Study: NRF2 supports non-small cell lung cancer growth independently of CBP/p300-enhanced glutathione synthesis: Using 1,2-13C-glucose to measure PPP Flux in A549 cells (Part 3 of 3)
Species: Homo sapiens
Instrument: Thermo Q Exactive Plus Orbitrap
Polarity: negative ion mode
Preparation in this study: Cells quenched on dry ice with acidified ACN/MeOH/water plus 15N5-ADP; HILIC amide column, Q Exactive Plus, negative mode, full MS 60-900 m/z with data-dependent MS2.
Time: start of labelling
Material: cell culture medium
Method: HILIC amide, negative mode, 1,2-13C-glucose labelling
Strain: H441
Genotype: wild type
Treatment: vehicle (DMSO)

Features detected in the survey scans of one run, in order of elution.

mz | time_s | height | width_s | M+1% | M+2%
217.011 | 212 | 1.8e5 | 2 | - | -
127.896 | 212 | 1.3e5 | 11 | - | -
244.068 | 212 | 1.2e5 | 4 | - | -
159.941 | 212 | 1.0e5 | 5 | - | -
234.975 | 212 | 8.1e4 | 6 | - | -
202.025 | 213 | 1.7e5 | 9 | - | -
116.923 | 213 | 1.1e5 | 9 | - | -
222.134 | 213 | 8.7e4 | 2 | - | -
75.007 | 213 | 3.1e5 | 34 | - | -
116.933 | 213 | 2.9e5 | 4 | - | -
125.899 | 213 | 2.2e5 | 6 | - | -
220.039 | 213 | 2.1e5 | 7 | - | -
102.026 | 213 | 1.3e5 | 7 | - | -
91.036 | 213 | 1.2e5 | 3 | - | -
124.990 | 213 | 1.6e5 | 6 | - | -
141.029 | 213 | 1.1e5 | 7 | - | -
347.545 | 213 | 9.6e4 | 9 | - | -
127.030 | 213 | 2.3e5 | 5 | - | -
300.996 | 213 | 1.0e5 | 6 | - | -
323.087 | 213 | 8.2e4 | 6 | - | -
242.051 | 214 | 9.9e5 | 6 | 13 | -
113.023 | 214 | 2.5e5 | 7 | - | -
63.991 | 214 | 1.9e5 | 26 | - | -
223.073 | 214 | 1.9e5 | 6 | - | -
112.998 | 214 | 1.0e5 | 9 | - | -
155.107 | 214 | 8.1e4 | 3 | - | -
280.988 | 214 | 5.6e5 | 7 | 15 | -
87.007 | 214 | 3.7e5 | 8 | - | -
227.068 | 214 | 3.7e5 | 6 | - | -
61.019 | 214 | 3.6e5 | 1 | - | -
114.027 | 214 | 2.4e5 | 6 | - | -
151.051 | 214 | 1.9e5 | 5 | - | -
105.018 | 214 | 1.7e5 | 8 | - | -
298.142 | 214 | 1.5e5 | 5 | - | -
117.048 | 214 | 1.4e5 | 7 | - | -
185.045 | 214 | 9.7e4 | 8 | - | -
169.086 | 214 | 9.2e4 | 36 | - | -
71.013 | 214 | 9.6e5 | 6 | 12 | -
179.055 | 214 | 8.5e5 | 6 | 11 | -
86.032 | 214 | 2.7e5 | 6 | - | -
149.044 | 214 | 8.8e4 | 5 | - | -
101.023 | 214 | 1.1e6 | 3 | - | -
73.019 | 214 | 9.5e5 | 6 | - | -
117.018 | 214 | 9.0e5 | 12 | 6 | -
131.034 | 214 | 3.6e5 | 6 | - | -
97.019 | 214 | 2.7e5 | 4 | - | -
371.119 | 214 | 2.4e5 | 2 | - | -
240.100 | 214 | 2.4e5 | 3 | - | -
239.077 | 214 | 2.0e5 | 5 | - | -
85.028 | 214 | 1.6e5 | 12 | - | -
395.049 | 214 | 1.5e5 | 3 | - | -
263.985 | 214 | 1.5e5 | 3 | - | -
199.133 | 214 | 1.4e5 | 32 | - | -
128.003 | 214 | 1.2e5 | 22 | - | -
92.042 | 214 | 1.0e5 | 7 | - | -
283.076 | 214 | 9.4e4 | 4 | - | -
221.040 | 214 | 8.1e4 | 4 | - | -
215.032 | 215 | 8.7e5 | 6 | - | -
115.039 | 215 | 6.7e5 | 66 | 16 | -
103.030 | 215 | 6.4e5 | 6 | - | -
83.024 | 215 | 4.9e5 | 36 | - | -
224.068 | 215 | 3.6e5 | 6 | - | -
120.037 | 215 | 2.8e5 | 12 | - | -
161.044 | 215 | 2.1e5 | 6 | - | -
132.037 | 215 | 1.9e5 | 6 | - | -
150.048 | 215 | 1.9e5 | 6 | - | -
327.057 | 215 | 1.7e5 | 7 | - | -
143.034 | 215 | 1.6e5 | 6 | - | -
248.089 | 215 | 1.4e5 | 6 | - | -
325.184 | 215 | 1.1e5 | 11 | - | -
95.979 | 215 | 8.8e4 | 16 | - | -
366.993 | 215 | 8.0e4 | 15 | - | -
114.055 | 215 | 7.4e5 | 4 | 7 | -
133.041 | 215 | 4.4e5 | 5 | - | -
124.065 | 215 | 2.7e5 | 7 | - | -
347.043 | 215 | 2.0e5 | 13 | - | -
87.035 | 215 | 1.6e5 | 6 | - | -
255.063 | 215 | 1.1e5 | 3 | - | -
93.048 | 215 | 9.3e4 | 8 | - | -
186.099 | 215 | 8.2e5 | 7 | - | -
157.050 | 215 | 1.5e5 | 37 | - | -
185.093 | 215 | 1.3e5 | 7 | - | -
62.984 | 215 | 1.2e5 | 9 | - | -
133.049 | 215 | 9.3e4 | 5 | - | -
110.023 | 215 | 8.7e4 | 11 | - | -
224.073 | 215 | 3.6e5 | 7 | - | -
116.933 | 215 | 3.0e5 | 2 | - | -
246.121 | 215 | 2.4e5 | 6 | - | -
221.070 | 215 | 1.3e5 | 3 | - | -
171.957 | 215 | 9.2e4 | 9 | - | -
222.076 | 216 | 1.0e6 | 7 | - | -
167.082 | 216 | 1.3e5 | 3 | - | -
248.990 | 216 | 8.9e4 | 2 | - | -
253.217 | 216 | 8.2e4 | 6 | - | -
291.007 | 216 | 8.0e4 | 10 | - | -
124.000 | 217 | 7.5e5 | 32 | - | -
147.945 | 217 | 2.3e5 | 33 | - | -
99.924 | 217 | 2.1e5 | 3 | - | -
184.009 | 217 | 1.9e5 | 34 | - | -
456.995 | 217 | 1.7e5 | 2 | - | -
117.054 | 217 | 1.3e5 | 13 | - | -
149.944 | 217 | 1.2e5 | 7 | - | -
286.025 | 217 | 9.3e4 | 2 | - | -
220.995 | 217 | 3.9e5 | 66 | - | -
141.022 | 217 | 2.5e5 | 21 | - | -
61.972 | 217 | 2.0e5 | 2 | - | -
140.963 | 217 | 1.8e5 | 3 | - | -
248.849 | 217 | 1.6e5 | 3 | - | -
283.028 | 217 | 1.3e5 | 17 | - | -
292.891 | 217 | 1.3e5 | 11 | - | -
300.009 | 217 | 1.1e5 | 6 | - | -
134.046 | 217 | 4.7e5 | 4 | - | -
286.912 | 217 | 2.3e5 | 15 | - | -
116.968 | 217 | 1.2e5 | 8 | - | -
217.106 | 217 | 1.1e5 | 8 | - | -
141.070 | 217 | 2.3e5 | 8 | - | -
141.010 | 217 | 2.3e5 | 5 | - | -
116.923 | 217 | 1.2e5 | 3 | - | -
159.938 | 218 | 3.5e5 | 56 | - | -
310.902 | 218 | 1.8e5 | 16 | - | -
156.943 | 218 | 1.7e5 | 61 | - | -
284.990 | 218 | 1.8e5 | 20 | - | -
156.000 | 218 | 4.9e5 | 44 | - | -
116.024 | 218 | 1.9e5 | 2 | - | -
290.894 | 218 | 9.9e4 | 15 | - | -
216.994 | 218 | 9.4e4 | 6 | - | -
433.068 | 218 | 8.8e4 | 2 | - | -
173.081 | 218 | 2.8e5 | 5 | - | -
292.946 | 218 | 2.7e5 | 16 | - | -
404.077 | 218 | 2.4e5 | 5 | 38 | -
157.544 | 218 | 9.3e4 | 5 | - | -
368.871 | 218 | 8.5e4 | 7 | - | -
201.534 | 219 | 3.4e5 | 4 | 35 | -
179.539 | 219 | 1.2e5 | 4 | - | -
116.923 | 219 | 1.1e5 | 3 | - | -
294.982 | 219 | 8.9e4 | 18 | - | -
216.531 | 219 | 8.5e4 | 3 | - | -
171.065 | 219 | 5.4e5 | 4 | - | -
60.019 | 219 | 3.2e5 | 1 | - | -
116.933 | 219 | 3.1e5 | 4 | - | -
140.961 | 219 | 2.3e5 | 3 | - | -
237.952 | 219 | 2.2e5 | 23 | - | -
60.001 | 219 | 1.9e5 | 3 | - | -
256.961 | 219 | 1.9e5 | 16 | - | -
217.011 | 219 | 1.8e5 | 4 | - | -
127.075 | 219 | 1.5e5 | 5 | - | -
152.999 | 219 | 1.1e5 | 2 | - | -
342.062 | 219 | 5.6e5 | 5 | 28 | -
61.971 | 219 | 2.2e5 | 3 | - | -
118.932 | 219 | 2.0e5 | 32 | - | -
248.846 | 219 | 1.9e5 | 3 | - | -
216.899 | 219 | 9.4e4 | 13 | - | -
119.946 | 220 | 1.7e5 | 15 | - | -
234.921 | 220 | 9.8e4 | 11 | - | -
116.971 | 220 | 8.9e4 | 2 | - | -
111.019 | 220 | 1.5e5 | 28 | - | -
432.083 | 220 | 1.1e5 | 3 | - | -
391.908 | 220 | 1.2e5 | 16 | - | -
217.106 | 220 | 1.0e5 | 7 | - | -
116.968 | 221 | 1.3e5 | 8 | - | -
248.842 | 221 | 8.7e4 | 3 | - | -
95.980 | 221 | 1.2e5 | 2 | - | -
170.045 | 221 | 9.0e4 | 5 | - | -
141.020 | 222 | 2.5e5 | 11 | - | -
315.928 | 222 | 1.4e5 | 12 | - | -
446.099 | 222 | 9.9e4 | 9 | - | -
124.983 | 222 | 8.1e4 | 11 | - | -
141.010 | 222 | 2.3e5 | 11 | - | -
148.905 | 222 | 9.9e4 | 7 | - | -
288.909 | 222 | 9.0e4 | 14 | - | -
116.933 | 222 | 3.3e5 | 3 | - | -
209.004 | 222 | 1.0e5 | 8 | - | -
103.955 | 222 | 9.0e4 | 13 | - | -
434.052 | 222 | 8.6e4 | 4 | - | -
193.013 | 222 | 8.3e4 | 8 | - | -
201.905 | 223 | 8.2e4 | 8 | - | -
166.022 | 223 | 2.9e5 | 28 | - | -
140.963 | 223 | 2.2e5 | 4 | - | -
61.972 | 223 | 2.0e5 | 4 | - | -
284.056 | 223 | 1.9e5 | 5 | - | -
141.023 | 223 | 1.0e5 | 5 | - | -
248.990 | 223 | 9.6e4 | 7 | - | -
147.962 | 223 | 7.9e4 | 9 | - | -
143.020 | 224 | 3.2e5 | 38 | - | -
148.969 | 224 | 1.3e5 | 9 | - | -
122.023 | 224 | 1.0e5 | 4 | - | -
200.022 | 224 | 9.3e4 | 14 | - | -
448.079 | 224 | 1.2e5 | 4 | - | -
363.057 | 224 | 1.7e5 | 5 | 54 | -
125.899 | 225 | 2.5e5 | 6 | - | -
224.877 | 225 | 1.2e5 | 12 | - | -
418.104 | 225 | 7.9e4 | 9 | - | -
305.023 | 225 | 2.3e5 | 22 | - | -
249.100 | 225 | 1.8e5 | 8 | - | -
122.024 | 225 | 8.2e4 | 3 | - | -
141.070 | 225 | 2.4e5 | 8 | - | -
415.075 | 225 | 1.7e5 | 8 | - | -
355.065 | 225 | 1.5e5 | 8 | 58 | -
213.149 | 225 | 1.2e5 | 15 | - | -
216.994 | 225 | 8.0e4 | 2 | - | -
116.933 | 225 | 2.9e5 | 1 | - | -
143.990 | 225 | 2.1e5 | 16 | - | -
173.045 | 226 | 8.9e5 | 5 | - | -
223.019 | 226 | 7.1e5 | 22 | - | -
82.028 | 226 | 2.0e5 | 70 | - | -
463.012 | 226 | 1.2e5 | 11 | - | -
125.899 | 226 | 2.0e5 | 2 | - | -
141.010 | 226 | 2.0e5 | 2 | - | -
155.946 | 226 | 1.2e5 | 15 | - | -
159.065 | 227 | 2.3e5 | 10 | - | -
248.846 | 227 | 1.9e5 | 7 | - | -
415.577 | 227 | 1.2e5 | 5 | - | -
169.876 | 227 | 4.1e5 | 41 | - | -
188.056 | 227 | 3.4e5 | 5 | - | -
140.961 | 227 | 2.4e5 | 4 | - | -
216.992 | 227 | 1.0e5 | 27 | - | -
154.946 | 227 | 8.7e5 | 41 | - | -
116.933 | 227 | 4.3e5 | 2 | - | -
125.899 | 227 | 2.3e5 | 3 | - | -
141.023 | 227 | 1.3e5 | 6 | - | -
254.961 | 227 | 1.0e5 | 19 | - | -
216.899 | 227 | 8.7e4 | 7 | - | -
301.035 | 227 | 8.1e4 | 10 | - | -
381.009 | 228 | 2.7e5 | 23 | - | -
365.061 | 228 | 8.4e4 | 2 | - | -
134.864 | 228 | 7.9e4 | 7 | - | -
187.060 | 228 | 1.6e5 | 8 | - | -
142.040 | 228 | 8.5e4 | 10 | - | -
116.933 | 229 | 3.1e5 | 2 | - | -
140.962 | 229 | 2.3e5 | 3 | - | -
401.078 | 229 | 1.9e5 | 6 | - | -
233.924 | 229 | 1.1e5 | 11 | - | -
248.990 | 229 | 1.0e5 | 2 | - | -
125.899 | 230 | 2.0e5 | 2 | - | -
238.950 | 230 | 9.2e4 | 12 | - | -
234.958 | 230 | 8.5e4 | 12 | - | -
116.933 | 230 | 3.2e5 | 3 | - | -
387.026 | 230 | 1.1e5 | 17 | - | -
135.055 | 230 | 1.1e5 | 10 | - | -
143.034 | 230 | 9.7e4 | 10 | - | -
279.000 | 230 | 8.5e4 | 2 | - | -
99.924 | 230 | 2.2e5 | 14 | - | -
146.053 | 230 | 7.9e4 | 4 | - | -
125.899 | 231 | 2.2e5 | 2 | - | -
425.049 | 231 | 8.6e4 | 6 | - | -
217.107 | 231 | 8.3e4 | 5 | - | -
141.070 | 231 | 2.1e5 | 4 | - | -
60.031 | 231 | 1.7e5 | 4 | - | -
249.100 | 231 | 1.8e5 | 4 | - | -
299.056 | 231 | 3.8e5 | 5 | - | -
201.996 | 231 | 1.9e5 | 2 | - | -
62.003 | 231 | 1.9e5 | 5 | - | -
61.989 | 231 | 1.4e5 | 2 | - | -
364.727 | 231 | 9.8e4 | 12 | - | -
224.023 | 231 | 7.9e4 | 10 | - | -
145.049 | 232 | 1.0e6 | 8 | - | -
216.944 | 232 | 2.3e5 | 3 | - | -
62.020 | 232 | 2.0e5 | 212 | - | -
290.984 | 232 | 1.3e5 | 3 | - | -
401.579 | 232 | 9.3e4 | 4 | - | -
130.991 | 232 | 1.9e5 | 19 | - | -
363.096 | 232 | 1.1e5 | 3 | - | -
189.076 | 232 | 9.1e4 | 5 | - | -
127.075 | 232 | 8.9e4 | 2 | - | -
99.007 | 232 | 7.9e5 | 3 | - | -
380.105 | 232 | 1.9e5 | 3 | - | -
369.097 | 232 | 1.5e5 | 4 | - | -
125.899 | 232 | 1.2e5 | 3 | - | -
187.024 | 232 | 1.1e5 | 4 | - | -
325.071 | 232 | 8.5e4 | 4 | - | -
502.153 | 232 | 8.1e4 | 2 | - | -
154.097 | 233 | 7.5e5 | 2 | - | -
136.990 | 233 | 3.5e5 | 55 | - | -
284.919 | 233 | 1.4e5 | 3 | - | -
157.993 | 233 | 9.1e4 | 5 | - | -
224.040 | 233 | 8.2e4 | 10 | - | -
390.064 | 233 | 9.7e5 | 2 | 17 | -
433.205 | 233 | 9.6e5 | 2 | 15 | -
134.893 | 233 | 5.2e5 | 4 | - | -
455.187 | 233 | 4.9e5 | 2 | 19 | -
172.108 | 233 | 4.7e5 | 3 | - | -
161.044 | 233 | 3.8e5 | 6 | - | -
115.002 | 233 | 3.3e5 | 30 | - | -
432.111 | 233 | 2.7e5 | 2 | - | -
136.891 | 233 | 1.6e5 | 5 | - | -
208.028 | 233 | 1.6e5 | 4 | - | -
314.030 | 233 | 1.3e5 | 2 | - | -
462.108 | 233 | 9.2e4 | 3 | - | -
222.968 | 233 | 8.2e4 | 12 | - | -
198.088 | 233 | 5.9e5 | 2 | 12 | -
217.096 | 233 | 5.1e5 | 2 | - | -
374.088 | 233 | 4.0e5 | 3 | - | -
425.123 | 233 | 3.3e5 | 4 | - | -
456.091 | 233 | 1.5e5 | 3 | - | -
468.041 | 233 | 1.1e5 | 2 | - | -
270.889 | 233 | 1.1e5 | 18 | - | -
185.045 | 233 | 8.9e4 | 5 | - | -
304.115 | 233 | 8.1e4 | 2 | - | -
140.962 | 233 | 2.0e5 | 6 | - | -
327.086 | 233 | 1.9e5 | 5 | - | -
248.846 | 233 | 1.7e5 | 7 | - | -
402.100 | 233 | 1.7e5 | 2 | - | -
484.142 | 233 | 1.3e5 | 2 | - | -
87.055 | 233 | 1.3e5 | 2 | - | -
238.080 | 233 | 1.3e5 | 3 | - | -
127.050 | 233 | 1.2e5 | 4 | - | -
538.094 | 233 | 9.9e4 | 3 | - | -
197.048 | 233 | 9.6e4 | 16 | - | -
179.056 | 233 | 9.2e4 | 2 | - | -
216.899 | 233 | 8.5e4 | 7 | - | -
421.076 | 233 | 8.1e4 | 10 | - | -
300.059 | 233 | 8.0e4 | 5 | - | -
332.019 | 233 | 7.9e4 | 2 | - | -
298.102 | 234 | 9.8e5 | 3 | 13 | -
348.042 | 234 | 2.8e5 | 5 | - | -
175.060 | 234 | 1.1e5 | 5 | - | -
248.990 | 234 | 1.1e5 | 6 | - | -
402.085 | 234 | 9.6e4 | 11 | - | -
320.047 | 234 | 9.5e4 | 3 | - | -
131.034 | 234 | 7.3e5 | 4 | - | -
330.032 | 234 | 5.9e5 | 15 | - | -
398.123 | 234 | 3.7e5 | 4 | 17 | -
137.026 | 234 | 1.3e5 | 6 | - | -
321.064 | 234 | 1.3e5 | 13 | - | -
203.055 | 234 | 1.1e5 | 3 | - | -
189.040 | 234 | 8.5e4 | 4 | - | -
88.039 | 234 | 4.0e5 | 4 | - | -
118.029 | 234 | 2.6e5 | 48 | - | -
247.990 | 234 | 2.2e5 | 7 | - | -
302.055 | 234 | 2.1e5 | 8 | - | -
141.021 | 234 | 2.1e5 | 7 | - | -
328.071 | 234 | 1.7e5 | 4 | - | -
144.065 | 234 | 1.3e5 | 5 | - | -
238.950 | 234 | 8.2e4 | 4 | - | -
310.036 | 234 | 9.3e5 | 29 | 24 | -
278.000 | 234 | 8.1e5 | 17 | - | -
156.000 | 234 | 5.6e5 | 17 | - | -
420.072 | 234 | 2.6e5 | 10 | - | -
380.158 | 234 | 2.6e5 | 2 | - | -
354.086 | 234 | 1.5e5 | 5 | - | -
252.978 | 234 | 9.4e4 | 5 | - | -
355.081 | 234 | 8.2e4 | 4 | - | -
192.911 | 235 | 4.1e5 | 30 | - | -
273.883 | 235 | 3.5e5 | 28 | - | -
143.070 | 235 | 3.3e5 | 92 | - | -
116.933 | 235 | 2.5e5 | 2 | - | -
217.011 | 235 | 2.1e5 | 7 | - | -
179.047 | 235 | 1.1e5 | 14 | - | -
155.070 | 235 | 9.9e4 | 9 | - | -
94.979 | 235 | 9.1e5 | 46 | 14 | -
134.046 | 235 | 5.0e5 | 31 | - | -
435.084 | 235 | 4.3e5 | 5 | 26 | -
223.539 | 235 | 4.0e5 | 11 | - | -
314.930 | 235 | 3.6e5 | 30 | - | -
99.924 | 235 | 2.4e5 | 3 | - | -
141.070 | 235 | 1.7e5 | 2 | - | -
241.050 | 235 | 1.6e5 | 5 | - | -
116.968 | 235 | 1.3e5 | 2 | - | -
208.032 | 235 | 2.5e5 | 5 | - | -
121.039 | 235 | 1.9e5 | 6 | - | -
217.037 | 235 | 1.8e5 | 5 | - | -
201.042 | 235 | 1.7e5 | 4 | - | -
116.923 | 235 | 1.4e5 | 2 | - | -
290.894 | 235 | 9.6e4 | 6 | - | -
267.030 | 235 | 9.0e4 | 3 | - | -
142.040 | 235 | 8.9e4 | 4 | - | -
127.075 | 235 | 8.2e4 | 8 | - | -
118.926 | 236 | 4.9e5 | 7 | - | -
244.961 | 236 | 7.9e4 | 2 | - | -
159.029 | 237 | 1.5e5 | 10 | - | -
125.899 | 237 | 1.4e5 | 3 | - | -
174.040 | 237 | 8.8e4 | 4 | - | -
141.021 | 237 | 1.9e5 | 10 | - | -
141.023 | 237 | 1.4e5 | 1 | - | -
334.063 | 237 | 8.5e4 | 4 | - | -
118.926 | 238 | 5.3e5 | 2 | - | -
141.070 | 238 | 1.8e5 | 4 | - | -
116.968 | 238 | 1.4e5 | 4 | - | -
387.026 | 238 | 1.2e5 | 11 | - | -
103.002 | 238 | 6.8e5 | 20 | - | -
125.899 | 238 | 1.9e5 | 2 | - | -
60.031 | 238 | 1.8e5 | 4 | - | -
94.979 | 238 | 9.4e5 | 12 | - | -
138.969 | 238 | 4.7e5 | 3 | - | -
339.327 | 238 | 8.9e4 | 9 | - | -
236.702 | 238 | 8.4e4 | 5 | - | -
249.100 | 238 | 1.6e5 | 4 | - | -
130.050 | 238 | 1.6e5 | 8 | - | -
119.946 | 238 | 1.2e5 | 12 | - | -
449.089 | 238 | 1.0e5 | 6 | - | -
254.961 | 239 | 1.0e5 | 10 | - | -
156.997 | 239 | 6.3e5 | 26 | - | -
449.062 | 239 | 1.5e5 | 3 | - | -
366.547 | 239 | 1.4e5 | 5 | - | -
279.000 | 239 | 8.1e4 | 8 | - | -
392.907 | 239 | 7.9e4 | 6 | - | -
60.019 | 239 | 2.7e5 | 2 | - | -
115.919 | 239 | 2.5e5 | 47 | - | -
217.011 | 239 | 2.1e5 | 3 | - | -
286.912 | 239 | 1.8e5 | 12 | - | -
